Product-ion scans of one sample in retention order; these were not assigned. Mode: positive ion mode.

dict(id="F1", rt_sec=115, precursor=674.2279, ions={614.1800: 51, 614.3379: 6, 616.1750: 100, 674.2253: 17})

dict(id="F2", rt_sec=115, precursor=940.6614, ions={473.2619: 11, 532.3370: 100, 940.6580: 35})

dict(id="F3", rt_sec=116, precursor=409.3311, ions={57.0725: 4, 71.0873: 3, 85.1020: 4, 145.0973: 3, 151.0766: 11, 163.0771: 5, 165.0928: 9, 177.0901: 10, 179.1071: 4, 191.1049: 5, 205.1204: 5, 215.1428: 3, 219.1342: 5, 223.1330: 4, 229.1596: 3, 233.1552: 3, 237.1514: 4, 251.1669: 4, 261.1870: 3, 265.1820: 7, 275.1975: 5, 279.1992: 8, 293.2124: 7, 321.2476: 8, 335.2572: 5, 373.3240: 4, 391.3171: 7, 409.3311: 100})

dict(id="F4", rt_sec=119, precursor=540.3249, ions={104.1054: 7, 132.1368: 5, 162.9453: 3, 238.8795: 4, 327.1957: 2, 371.3199: 5, 372.9713: 2, 433.2021: 8, 482.3589: 10, 532.3442: 11, 540.3216: 100})

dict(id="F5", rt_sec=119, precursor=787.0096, ions={473.2627: 29, 532.3350: 100, 533.3456: 8, 787.0087: 34})

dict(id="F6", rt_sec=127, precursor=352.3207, ions={55.0554: 3, 67.0595: 5, 81.0720: 5, 88.1104: 3, 95.0886: 1, 177.1250: 2, 185.1474: 1, 197.1251: 1, 225.1120: 4, 269.1573: 3, 289.2847: 2, 292.1581: 5, 299.2743: 6, 310.1378: 1, 310.1999: 4, 310.2372: 1, 311.1796: 2, 335.2257: 4, 335.2874: 13, 335.2975: 21, 352.3224: 100})

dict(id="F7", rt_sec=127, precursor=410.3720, ions={59.0637: 12, 88.1091: 17, 100.1181: 4, 127.0811: 2, 127.0878: 7, 132.1379: 7, 150.0234: 13, 151.0302: 13, 267.1488: 4, 350.0606: 8, 351.1984: 12, 392.3159: 4, 393.3244: 21, 393.3356: 17, 410.3761: 100})

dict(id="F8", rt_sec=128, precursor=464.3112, ions={150.0414: 2, 171.1415: 4, 292.2960: 12, 292.3133: 9, 310.3076: 14, 343.0231: 1, 429.0865: 2, 446.3025: 15, 447.1330: 4, 464.3172: 100})

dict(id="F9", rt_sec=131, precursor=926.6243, ions={301.2112: 4, 302.2134: 2, 670.0935: 3, 670.1146: 2, 670.2457: 1, 670.3900: 15, 671.3951: 14, 866.6082: 30, 926.6270: 100})

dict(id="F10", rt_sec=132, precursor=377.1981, ions={136.9227: 1, 149.0234: 2, 244.9319: 2, 251.0452: 3, 256.9555: 4, 256.9686: 12, 295.1947: 3, 304.8910: 5, 317.0284: 7, 317.1566: 1, 317.1873: 12, 342.2928: 5, 377.1986: 100})

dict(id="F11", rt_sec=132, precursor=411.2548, ions={308.1596: 8, 308.1703: 23, 310.1703: 100, 310.1813: 28, 351.1982: 28, 353.1544: 16, 370.1952: 21, 370.2237: 12, 411.2525: 57})

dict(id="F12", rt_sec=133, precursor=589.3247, ions={59.0666: 19, 468.1663: 40, 469.1640: 100, 529.0911: 21, 529.2541: 42})

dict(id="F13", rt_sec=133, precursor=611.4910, ions={295.1954: 96, 551.4363: 100})

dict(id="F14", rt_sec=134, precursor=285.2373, ions={73.0305: 18, 89.0595: 10, 181.0194: 29, 240.1483: 100, 268.1507: 53, 285.2374: 27})

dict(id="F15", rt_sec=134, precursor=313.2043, ions={91.0560: 60, 149.0234: 59, 205.0884: 20, 295.1950: 100, 313.2048: 31})

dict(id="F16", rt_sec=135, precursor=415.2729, ions={295.1952: 100, 355.2166: 20, 355.2488: 12, 415.2691: 9})

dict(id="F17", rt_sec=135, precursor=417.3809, ions={89.1168: 2, 90.0653: 1, 256.2082: 1, 295.1913: 8, 295.2099: 5, 296.2027: 3, 297.1878: 5, 297.2012: 15, 334.1783: 3, 335.1251: 1, 357.2216: 12, 399.2524: 4, 417.3811: 100})

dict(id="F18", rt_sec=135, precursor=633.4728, ions={498.1613: 6, 560.1506: 5, 573.4153: 100, 616.1476: 5, 616.1832: 27})

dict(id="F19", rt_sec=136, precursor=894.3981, ions={521.1362: 12, 594.1691: 7, 616.1663: 7, 638.1579: 88, 894.3915: 100})

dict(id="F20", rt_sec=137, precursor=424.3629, ions={88.1102: 6, 89.0610: 21, 133.0868: 11, 149.0271: 11, 155.0150: 23, 177.1096: 16, 183.1073: 4, 239.1435: 8, 239.1531: 53, 303.9654: 11, 366.2161: 23, 389.2503: 12, 389.2684: 18, 407.2419: 49, 407.3312: 100})

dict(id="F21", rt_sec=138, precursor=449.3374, ions={59.0630: 30, 266.9442: 3, 449.3374: 100})

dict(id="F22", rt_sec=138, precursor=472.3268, ions={89.0586: 1, 315.1793: 28, 330.2113: 2, 413.2638: 4, 427.2794: 4, 427.3088: 15, 472.3261: 100})

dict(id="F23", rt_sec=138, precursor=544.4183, ions={88.1095: 2, 89.0606: 2, 100.1143: 2, 133.0827: 1, 165.0945: 4, 167.9922: 5, 214.2489: 2, 224.0202: 4, 227.0843: 6, 277.2119: 5, 359.2036: 10, 359.2191: 5, 413.2667: 1, 415.2599: 7, 415.2701: 7, 415.2791: 1, 425.1113: 6, 440.1684: 1, 471.3244: 11, 471.3463: 6, 484.1185: 21, 484.1464: 4, 526.1115: 1, 526.1309: 1, 527.3889: 12, 544.4160: 100})

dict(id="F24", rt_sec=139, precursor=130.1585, ions={74.0957: 2, 86.0968: 4, 88.1139: 12, 130.1603: 100})

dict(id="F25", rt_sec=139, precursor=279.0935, ions={54.9847: 5, 98.9762: 100, 149.0219: 32, 158.9962: 68, 159.0330: 75, 177.0436: 8, 201.0462: 41, 205.0909: 12, 219.0210: 10, 219.0546: 19, 219.0901: 41, 279.0912: 82})

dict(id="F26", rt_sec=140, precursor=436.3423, ions={149.0208: 46, 218.1507: 6, 391.2810: 65, 436.3485: 100})

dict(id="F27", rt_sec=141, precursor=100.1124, ions={55.0568: 80, 83.0873: 76, 100.1149: 100})

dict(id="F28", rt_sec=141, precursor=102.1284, ions={60.0464: 24, 60.0827: 27, 102.1279: 100})

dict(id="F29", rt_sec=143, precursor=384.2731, ions={57.0710: 3, 73.0339: 7, 87.0442: 1, 93.0680: 1, 121.0629: 2, 165.0853: 3, 227.1255: 11, 255.1171: 26, 367.2635: 6, 384.2762: 100})

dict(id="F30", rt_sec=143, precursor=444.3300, ions={73.0296: 4, 121.0643: 12, 133.0904: 8, 165.0909: 9, 233.1812: 5, 315.1721: 31, 315.1909: 6, 371.2182: 10, 399.2315: 10, 427.3042: 49, 444.3277: 100})

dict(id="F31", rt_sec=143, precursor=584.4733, ions={133.0884: 8, 464.2228: 3, 497.2800: 32, 567.4335: 7, 567.4554: 40, 584.4742: 100})

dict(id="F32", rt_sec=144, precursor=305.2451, ions={184.9676: 52, 305.2464: 100})

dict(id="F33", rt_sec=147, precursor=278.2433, ions={97.9941: 4, 98.9773: 58, 102.1269: 7, 123.0853: 5, 158.0115: 100, 218.0298: 7, 278.2407: 26})

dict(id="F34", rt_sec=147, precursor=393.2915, ions={71.0901: 4, 121.0302: 3, 149.0257: 76, 150.0281: 56, 151.0281: 31, 169.0393: 8, 262.1431: 8, 272.9423: 8, 281.1681: 5, 302.1940: 19, 376.2510: 30, 376.2676: 14, 376.2766: 9, 393.2955: 100})

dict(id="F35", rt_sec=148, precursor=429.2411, ions={368.9969: 5, 429.2393: 100})

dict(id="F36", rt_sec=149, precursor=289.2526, ions={149.0976: 4, 189.1304: 3, 201.1260: 3, 231.1734: 13, 259.2037: 14, 289.2521: 100})

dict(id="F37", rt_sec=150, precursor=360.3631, ions={105.0306: 23, 163.0760: 100, 181.0877: 15, 237.9218: 13, 268.3077: 5, 281.2490: 14, 343.2095: 11, 343.2774: 11, 360.3676: 94})

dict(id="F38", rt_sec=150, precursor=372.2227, ions={73.0317: 6, 88.1156: 7, 133.0837: 4, 286.9843: 25, 311.9270: 20, 327.1978: 50, 327.2111: 39, 337.1734: 10, 355.1076: 100, 355.1896: 42, 372.2224: 82})

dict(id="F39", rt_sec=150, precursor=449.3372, ions={59.0628: 44, 449.3374: 100})

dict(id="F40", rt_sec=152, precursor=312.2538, ions={57.0711: 6, 73.0304: 46, 89.0586: 19, 121.0660: 26, 183.1001: 100, 239.1375: 12, 239.1529: 34, 267.1429: 19, 294.2650: 27, 295.2184: 7, 312.2522: 91})

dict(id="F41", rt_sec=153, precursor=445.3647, ions={133.0851: 4, 163.1073: 19, 165.0917: 5, 315.1713: 11, 315.1834: 20, 316.1852: 56, 325.2021: 20, 341.0359: 42, 400.2298: 23, 401.2173: 15, 427.3069: 39, 427.3515: 73, 427.3755: 23, 428.3049: 100, 445.3581: 95})

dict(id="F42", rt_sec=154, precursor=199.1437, ions={57.9380: 10, 83.0491: 9, 98.9631: 6, 138.9648: 4, 157.0910: 16, 157.9744: 75, 199.1442: 100})

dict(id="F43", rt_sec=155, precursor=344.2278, ions={98.9848: 42, 152.0652: 8, 174.9911: 30, 215.0223: 6, 233.0336: 4, 250.9976: 17, 251.0406: 6, 327.0072: 64, 327.0774: 100, 327.2060: 6})

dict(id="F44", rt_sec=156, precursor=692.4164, ions={119.0856: 6, 563.2639: 6, 632.1768: 15, 675.3831: 100, 692.4178: 53})

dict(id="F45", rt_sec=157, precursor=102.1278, ions={60.0472: 31, 60.0836: 28, 102.1303: 100})

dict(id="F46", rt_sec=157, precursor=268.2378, ions={73.0298: 46, 84.0833: 15, 143.1545: 100, 149.0195: 23, 152.1043: 10, 153.1059: 5, 167.1561: 11, 191.1559: 29, 195.1229: 64, 205.1073: 18, 207.9134: 24, 209.1703: 33, 223.1174: 93, 251.1171: 7, 251.1921: 53})

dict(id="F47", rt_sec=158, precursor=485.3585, ions={59.0604: 2, 88.1152: 3, 172.9759: 5, 425.1693: 7, 485.3656: 100})

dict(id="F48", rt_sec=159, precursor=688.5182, ions={131.0872: 3, 133.0857: 5, 177.1102: 2, 184.0737: 3, 221.1329: 10, 283.1756: 4, 391.2784: 3, 397.2069: 2, 503.3009: 16, 503.3276: 5, 653.4572: 6, 688.5232: 100})

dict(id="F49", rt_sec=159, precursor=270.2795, ions={58.0290: 1, 102.0892: 6, 212.1440: 6, 235.1207: 4, 253.1662: 11, 270.2808: 100})

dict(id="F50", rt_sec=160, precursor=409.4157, ions={58.0764: 4, 71.0861: 5, 149.0230: 90, 150.0280: 53, 167.0329: 22, 168.0386: 4, 195.1197: 6, 262.1512: 6, 279.1560: 11, 280.1666: 11, 392.2866: 100, 392.3423: 11, 409.4132: 48})

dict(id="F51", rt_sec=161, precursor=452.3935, ions={195.1285: 5, 239.1470: 56, 331.9926: 18, 392.1800: 13, 392.2159: 58, 435.3631: 100, 435.3909: 41})

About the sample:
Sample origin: Homo sapiens
This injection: material: subcutaneous adipose tissue; method: QTOF positive mode; treatment: before acute exercise
Title: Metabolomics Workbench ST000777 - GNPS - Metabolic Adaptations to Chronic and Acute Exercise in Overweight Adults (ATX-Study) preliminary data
